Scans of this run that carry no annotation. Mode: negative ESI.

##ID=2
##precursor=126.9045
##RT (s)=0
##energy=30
Product m/z Abund
126.9045    1000
$$$$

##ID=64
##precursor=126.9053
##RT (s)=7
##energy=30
Product m/z Abund
126.9049    1000
$$$$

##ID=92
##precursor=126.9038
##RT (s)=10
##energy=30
Product m/z Abund
126.9042    1000
$$$$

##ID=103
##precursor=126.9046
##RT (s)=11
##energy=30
Product m/z Abund
126.9060    1000
$$$$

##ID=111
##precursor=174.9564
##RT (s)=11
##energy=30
Product m/z Abund
112.4376    1000
$$$$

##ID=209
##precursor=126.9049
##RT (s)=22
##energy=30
Product m/z Abund
126.9043    1000
$$$$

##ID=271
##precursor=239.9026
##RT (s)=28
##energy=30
Product m/z Abund
121.6282    1000
$$$$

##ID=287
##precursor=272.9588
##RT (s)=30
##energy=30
Product m/z Abund
114.9895    1000
160.9213    99
207.9591    103
$$$$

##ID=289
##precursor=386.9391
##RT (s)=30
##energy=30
Product m/z Abund
114.9880    1000
158.9782    941
336.4113    81
$$$$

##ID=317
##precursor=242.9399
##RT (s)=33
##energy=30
Product m/z Abund
114.9882    1000
130.9824    255
$$$$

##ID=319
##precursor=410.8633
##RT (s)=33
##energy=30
Product m/z Abund
114.9888    628
130.9811    32
158.9779    1000
$$$$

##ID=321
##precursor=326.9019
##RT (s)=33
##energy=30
Product m/z Abund
114.9882    1000
115.2327    22
130.9835    139
158.9784    166
$$$$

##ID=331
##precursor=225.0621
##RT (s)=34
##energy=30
Product m/z Abund
148.9520    1000
$$$$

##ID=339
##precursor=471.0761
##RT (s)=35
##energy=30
Product m/z Abund
101.0242    204
119.0331    145
128.9593    587
143.0321    110
179.0570    473
341.1085    1000
$$$$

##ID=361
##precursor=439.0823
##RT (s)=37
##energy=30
Product m/z Abund
185.0228    811
191.0571    1000
373.6577    348
$$$$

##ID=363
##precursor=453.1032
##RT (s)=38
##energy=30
Product m/z Abund
110.9849    1000
317.0544    325
$$$$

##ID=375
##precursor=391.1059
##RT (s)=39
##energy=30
Product m/z Abund
111.0441    46
191.0567    42
217.0519    96
225.0105    26
391.1066    1000
$$$$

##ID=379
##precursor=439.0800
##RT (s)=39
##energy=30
Product m/z Abund
133.0134    1000
191.0581    963
$$$$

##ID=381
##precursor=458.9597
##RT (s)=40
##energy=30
Product m/z Abund
111.0086    1000
191.0187    735
191.0558    516
$$$$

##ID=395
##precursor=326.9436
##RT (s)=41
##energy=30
Product m/z Abund
111.0081    1000
127.0386    104
142.4786    38
191.0555    552
$$$$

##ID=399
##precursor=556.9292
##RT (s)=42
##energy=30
Product m/z Abund
111.0082    407
191.0196    1000
$$$$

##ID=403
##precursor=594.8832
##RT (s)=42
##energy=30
Product m/z Abund
111.0075    339
129.0179    189
191.0191    1000
392.9079    300
$$$$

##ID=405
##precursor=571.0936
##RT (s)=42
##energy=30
Product m/z Abund
191.0173    261
228.9757    1000
$$$$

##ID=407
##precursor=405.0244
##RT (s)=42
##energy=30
Product m/z Abund
111.0084    1000
125.0094    484
168.9988    773
191.0564    339
196.9952    664
$$$$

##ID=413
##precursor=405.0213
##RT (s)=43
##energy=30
Product m/z Abund
111.0085    1000
125.0091    326
153.0267    110
168.9995    461
191.0177    329
196.9939    651
204.2493    165
$$$$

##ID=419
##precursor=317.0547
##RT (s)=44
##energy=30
Product m/z Abund
122.9747    414
125.0231    335
134.9777    233
148.9917    670
152.9887    353
153.1864    210
164.9870    878
225.0063    943
317.0567    1000
$$$$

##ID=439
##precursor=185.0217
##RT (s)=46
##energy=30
Product m/z Abund
110.9846    1000
$$$$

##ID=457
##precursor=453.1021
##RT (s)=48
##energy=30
Product m/z Abund
110.9856    1000
191.0536    268
317.0544    996
$$$$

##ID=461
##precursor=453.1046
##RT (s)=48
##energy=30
Product m/z Abund
110.9850    758
225.0074    318
317.0553    1000
$$$$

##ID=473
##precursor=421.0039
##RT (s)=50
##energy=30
Product m/z Abund
111.0088    1000
173.0071    149
191.0195    547
191.0559    725
$$$$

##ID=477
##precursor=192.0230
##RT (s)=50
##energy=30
Product m/z Abund
112.0134    1000
$$$$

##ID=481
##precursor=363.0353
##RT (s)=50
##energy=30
Product m/z Abund
111.0085    1000
115.0029    757
133.0126    917
142.9679    333
191.0183    255
191.0563    534
$$$$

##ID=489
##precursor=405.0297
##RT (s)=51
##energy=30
Product m/z Abund
111.0079    1000
191.0189    211
191.0562    427
$$$$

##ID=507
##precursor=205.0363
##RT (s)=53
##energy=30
Product m/z Abund
161.5763    1000
$$$$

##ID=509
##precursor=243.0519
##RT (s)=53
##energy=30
Product m/z Abund
137.0247    1000
$$$$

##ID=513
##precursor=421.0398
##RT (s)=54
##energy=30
Product m/z Abund
111.0082    890
191.0191    365
191.0559    1000
$$$$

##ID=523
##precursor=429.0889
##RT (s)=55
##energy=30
Product m/z Abund
110.9857    84
191.0559    1000
$$$$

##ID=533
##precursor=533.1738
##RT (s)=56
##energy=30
Product m/z Abund
191.0558    1000
$$$$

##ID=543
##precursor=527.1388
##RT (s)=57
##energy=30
Product m/z Abund
103.6470    69
185.0222    1000
191.0553    169
$$$$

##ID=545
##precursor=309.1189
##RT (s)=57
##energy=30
Product m/z Abund
168.7755    1000
$$$$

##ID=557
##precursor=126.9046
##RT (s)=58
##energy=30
Product m/z Abund
126.9067    1000
$$$$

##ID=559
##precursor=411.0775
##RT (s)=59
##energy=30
Product m/z Abund
191.0565    1000
$$$$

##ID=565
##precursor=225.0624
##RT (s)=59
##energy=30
Product m/z Abund
126.9053    1000
$$$$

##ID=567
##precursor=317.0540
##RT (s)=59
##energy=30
Product m/z Abund
148.9888    549
188.9825    890
317.0574    1000
$$$$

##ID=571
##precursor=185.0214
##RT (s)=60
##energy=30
Product m/z Abund
110.9846    1000
$$$$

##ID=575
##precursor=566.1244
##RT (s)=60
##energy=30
Product m/z Abund
143.0448    914
253.6791    437
306.0769    1000
$$$$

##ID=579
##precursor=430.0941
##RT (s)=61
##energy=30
Product m/z Abund
125.7886    190
191.0556    1000
192.0588    643
$$$$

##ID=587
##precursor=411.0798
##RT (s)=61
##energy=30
Product m/z Abund
191.0557    1000
273.9420    148
$$$$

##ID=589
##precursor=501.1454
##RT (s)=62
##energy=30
Product m/z Abund
127.0032    1000
$$$$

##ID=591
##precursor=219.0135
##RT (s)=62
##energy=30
Product m/z Abund
120.2958    1000
$$$$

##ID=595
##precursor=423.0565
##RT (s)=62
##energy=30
Product m/z Abund
185.0231    1000
$$$$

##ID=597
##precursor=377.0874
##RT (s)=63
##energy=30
Product m/z Abund
321.5228    1000
$$$$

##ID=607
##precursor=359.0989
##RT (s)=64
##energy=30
Product m/z Abund
135.0452    1000
$$$$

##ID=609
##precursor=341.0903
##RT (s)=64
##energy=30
Product m/z Abund
161.0240    1000
$$$$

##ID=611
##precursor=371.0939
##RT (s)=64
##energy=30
Product m/z Abund
133.0502    434
191.0559    1000
$$$$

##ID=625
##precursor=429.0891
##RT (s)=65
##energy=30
Product m/z Abund
191.0558    1000
191.1365    33
191.4516    24
$$$$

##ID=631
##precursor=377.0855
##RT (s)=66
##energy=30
Product m/z Abund
185.0222    1000
$$$$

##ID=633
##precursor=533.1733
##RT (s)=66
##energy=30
Product m/z Abund
191.0562    1000
$$$$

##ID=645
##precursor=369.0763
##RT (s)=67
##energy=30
Product m/z Abund
131.0355    653
134.0343    355
135.0444    976
207.0517    1000
$$$$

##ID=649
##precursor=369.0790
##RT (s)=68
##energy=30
Product m/z Abund
110.9823    248
135.0448    1000
179.0336    274
207.0514    457
$$$$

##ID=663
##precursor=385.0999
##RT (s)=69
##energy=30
Product m/z Abund
107.4792    140
147.0661    1000
165.0111    124
$$$$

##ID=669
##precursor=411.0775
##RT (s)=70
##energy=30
Product m/z Abund
191.0553    1000
$$$$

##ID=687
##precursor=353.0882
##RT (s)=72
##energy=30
Product m/z Abund
191.0572    1000
$$$$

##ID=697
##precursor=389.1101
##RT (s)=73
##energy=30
Product m/z Abund
181.0511    1000
$$$$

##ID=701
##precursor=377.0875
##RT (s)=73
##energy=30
Product m/z Abund
135.0427    1000
$$$$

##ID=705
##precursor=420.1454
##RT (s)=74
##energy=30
Product m/z Abund
143.0446    1000
$$$$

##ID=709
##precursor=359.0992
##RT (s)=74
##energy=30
Product m/z Abund
135.0451    1000
$$$$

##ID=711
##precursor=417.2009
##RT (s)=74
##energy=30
Product m/z Abund
128.0338    1000
$$$$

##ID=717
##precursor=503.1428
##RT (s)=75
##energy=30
Product m/z Abund
161.0239    1000
$$$$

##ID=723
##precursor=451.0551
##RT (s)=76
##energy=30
Product m/z Abund
179.0349    1000
$$$$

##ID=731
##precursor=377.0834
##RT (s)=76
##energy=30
Product m/z Abund
190.0856    1000
$$$$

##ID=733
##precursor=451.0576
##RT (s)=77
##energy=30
Product m/z Abund
135.0445    390
179.0364    449
191.0553    1000
$$$$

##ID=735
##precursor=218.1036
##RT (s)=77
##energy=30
Product m/z Abund
184.7449    1000
192.0024    738
$$$$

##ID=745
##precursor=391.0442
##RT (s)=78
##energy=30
Product m/z Abund
135.0450    550
179.0347    583
206.9559    162
216.9905    1000
$$$$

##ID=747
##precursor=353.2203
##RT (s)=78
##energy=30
Product m/z Abund
127.0393    33
134.0367    108
135.0447    823
161.0240    36
173.0449    30
179.0349    350
191.0560    1000
$$$$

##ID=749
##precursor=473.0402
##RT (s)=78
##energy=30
Product m/z Abund
135.0442    655
179.0343    871
191.0553    1000
375.0691    714
$$$$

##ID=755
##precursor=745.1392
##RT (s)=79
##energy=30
Product m/z Abund
375.0716    181
391.0444    1000
$$$$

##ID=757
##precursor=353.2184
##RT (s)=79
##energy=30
Product m/z Abund
111.0446    23
127.0399    39
134.0370    78
135.0447    823
161.0239    39
173.0454    33
179.0346    314
191.0559    1000
$$$$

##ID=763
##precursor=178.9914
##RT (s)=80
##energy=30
Product m/z Abund
179.1504    1000
$$$$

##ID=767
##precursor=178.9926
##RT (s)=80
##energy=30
Product m/z Abund
135.0448    1000
$$$$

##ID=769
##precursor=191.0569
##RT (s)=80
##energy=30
Product m/z Abund
111.0088    1000
$$$$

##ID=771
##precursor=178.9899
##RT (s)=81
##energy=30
Product m/z Abund
135.0433    1000
$$$$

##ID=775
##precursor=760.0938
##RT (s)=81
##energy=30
Product m/z Abund
407.0052    1000
408.0150    816
$$$$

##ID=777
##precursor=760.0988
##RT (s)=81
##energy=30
Product m/z Abund
407.0087    1000
425.0213    395
553.0676    732
$$$$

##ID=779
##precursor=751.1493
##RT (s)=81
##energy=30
Product m/z Abund
375.0685    1000
$$$$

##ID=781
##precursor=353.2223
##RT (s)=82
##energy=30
Product m/z Abund
127.0396    45
134.0370    87
135.0447    882
135.1151    22
155.0344    21
161.0241    39
173.0453    32
179.0348    344
191.0560    1000
191.1396    25
$$$$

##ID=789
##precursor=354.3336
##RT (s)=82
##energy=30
Product m/z Abund
134.0356    127
135.0443    901
135.1140    37
136.0481    813
162.0268    59
174.0493    39
179.0351    341
180.0384    314
191.0560    1000
192.0596    771
$$$$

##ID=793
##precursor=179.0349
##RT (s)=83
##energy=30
Product m/z Abund
172.6479    1000
$$$$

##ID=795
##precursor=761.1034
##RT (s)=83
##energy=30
Product m/z Abund
407.0056    1000
599.0700    354
$$$$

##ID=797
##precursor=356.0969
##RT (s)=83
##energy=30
Product m/z Abund
135.0470    737
137.0502    785
193.0590    1000
194.0619    845
$$$$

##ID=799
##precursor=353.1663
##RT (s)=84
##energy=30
Product m/z Abund
111.0445    27
127.0393    35
134.0371    94
135.0447    857
155.0341    24
161.0241    42
173.0453    34
179.0345    337
191.0559    1000
191.1399    24
$$$$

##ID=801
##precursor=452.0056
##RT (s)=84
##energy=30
Product m/z Abund
180.0387    1000
191.0522    716
$$$$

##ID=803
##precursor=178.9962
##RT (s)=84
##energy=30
Product m/z Abund
134.0368    1000
135.0454    844
$$$$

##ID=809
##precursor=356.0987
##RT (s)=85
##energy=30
Product m/z Abund
135.0434    1000
192.0597    826
$$$$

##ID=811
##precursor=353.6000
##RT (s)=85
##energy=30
Product m/z Abund
127.0402    76
134.0368    48
135.0446    724
136.0478    681
162.0275    54
179.0344    179
180.0383    262
191.0556    1000
191.1401    43
192.0592    630
$$$$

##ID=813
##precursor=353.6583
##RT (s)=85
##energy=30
Product m/z Abund
110.0324    29
135.0444    739
136.0477    601
161.0251    38
162.0260    58
173.0468    27
179.0348    293
180.0381    376
191.0560    1000
192.0594    842
$$$$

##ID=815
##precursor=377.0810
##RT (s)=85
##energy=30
Product m/z Abund
120.9596    1000
273.9565    899
$$$$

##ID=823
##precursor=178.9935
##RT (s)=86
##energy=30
Product m/z Abund
134.0382    1000
$$$$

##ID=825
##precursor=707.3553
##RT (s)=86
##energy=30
Product m/z Abund
135.0448    46
179.0348    345
191.0562    546
191.1486    20
353.0879    1000
353.2039    45
$$$$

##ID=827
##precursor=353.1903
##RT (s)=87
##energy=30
Product m/z Abund
127.0392    31
134.0368    88
135.0447    816
161.0238    39
173.0450    27
179.0345    319
191.0558    1000
191.1520    21
$$$$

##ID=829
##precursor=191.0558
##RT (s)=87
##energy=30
Product m/z Abund
145.8891    1000
$$$$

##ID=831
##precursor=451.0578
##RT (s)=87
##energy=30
Product m/z Abund
135.0464    141
179.0338    528
191.0564    1000
353.0881    112
$$$$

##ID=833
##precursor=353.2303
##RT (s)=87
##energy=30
Product m/z Abund
127.0398    35
134.0367    86
135.0446    768
155.0344    20
161.0242    33
173.0452    32
179.0348    332
191.0559    1000
$$$$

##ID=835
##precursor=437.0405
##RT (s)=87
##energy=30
Product m/z Abund
179.0372    378
216.9921    1000
234.9961    364
262.9855    272
275.0172    922
391.0423    851
$$$$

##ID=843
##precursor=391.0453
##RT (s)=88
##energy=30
Product m/z Abund
135.0467    217
173.0007    305
179.0332    338
216.9911    1000
$$$$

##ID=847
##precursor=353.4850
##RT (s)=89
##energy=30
Product m/z Abund
127.0398    43
134.0367    128
135.0448    953
136.0473    25
161.0242    43
173.0452    40
179.0346    355
180.0386    39
191.0558    1000
192.0587    60
$$$$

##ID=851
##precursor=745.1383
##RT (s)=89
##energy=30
Product m/z Abund
216.9933    70
353.0885    217
375.0702    213
379.9892    28
391.0436    1000
$$$$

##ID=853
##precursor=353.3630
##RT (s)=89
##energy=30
Product m/z Abund
111.0447    27
127.0396    34
134.0368    105
135.0448    837
135.1110    22
161.0238    44
173.0453    31
179.0346    316
191.0559    1000
191.1368    23
$$$$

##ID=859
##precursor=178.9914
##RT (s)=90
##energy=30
Product m/z Abund
135.0426    1000
$$$$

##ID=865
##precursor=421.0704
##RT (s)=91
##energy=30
Product m/z Abund
135.0450    93
161.0253    105
173.0448    92
179.0346    286
201.0167    1000
215.0345    119
259.0320    88
375.0694    946
$$$$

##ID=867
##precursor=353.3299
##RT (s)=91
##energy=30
Product m/z Abund
127.0395    24
134.0371    106
135.0448    848
135.1151    20
161.0243    42
173.0454    33
179.0346    352
191.0559    1000
191.1519    21
$$$$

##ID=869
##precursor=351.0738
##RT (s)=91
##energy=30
Product m/z Abund
133.0298    1000
$$$$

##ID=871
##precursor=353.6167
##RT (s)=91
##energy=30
Product m/z Abund
134.0355    99
135.0443    849
135.1119    41
136.0480    772
162.0285    72
173.0438    53
179.0349    210
180.0381    378
191.0563    1000
192.0596    805
$$$$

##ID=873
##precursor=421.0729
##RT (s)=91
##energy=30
Product m/z Abund
134.0350    99
135.0452    203
157.0271    85
179.0344    407
179.2046    47
201.0168    1000
375.0701    995
375.9352    70
$$$$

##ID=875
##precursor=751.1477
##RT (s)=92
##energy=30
Product m/z Abund
375.0694    1000
751.1503    160
$$$$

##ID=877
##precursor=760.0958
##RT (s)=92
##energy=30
Product m/z Abund
406.0064    329
407.0067    1000
408.0185    702
425.0215    404
553.0662    561
760.1060    222
$$$$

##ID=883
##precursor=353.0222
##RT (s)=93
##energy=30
Product m/z Abund
111.0445    25
127.0394    31
134.0368    89
135.0447    877
161.0237    45
173.0450    33
179.0346    367
191.0558    1000
191.1507    22
$$$$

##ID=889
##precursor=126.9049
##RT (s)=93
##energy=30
Product m/z Abund
126.9042    1000
$$$$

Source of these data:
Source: Ipomoea batatas
Acquired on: Shimadzu LCMS-9030
Preparation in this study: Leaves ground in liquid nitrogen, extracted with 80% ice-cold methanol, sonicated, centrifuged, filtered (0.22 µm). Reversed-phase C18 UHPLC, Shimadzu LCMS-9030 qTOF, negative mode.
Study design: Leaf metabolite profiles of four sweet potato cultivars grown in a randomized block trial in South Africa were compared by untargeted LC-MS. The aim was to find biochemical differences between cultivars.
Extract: 80% methanol
Material: leaves
Method: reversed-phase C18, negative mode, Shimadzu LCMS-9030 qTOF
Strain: Jane
Title: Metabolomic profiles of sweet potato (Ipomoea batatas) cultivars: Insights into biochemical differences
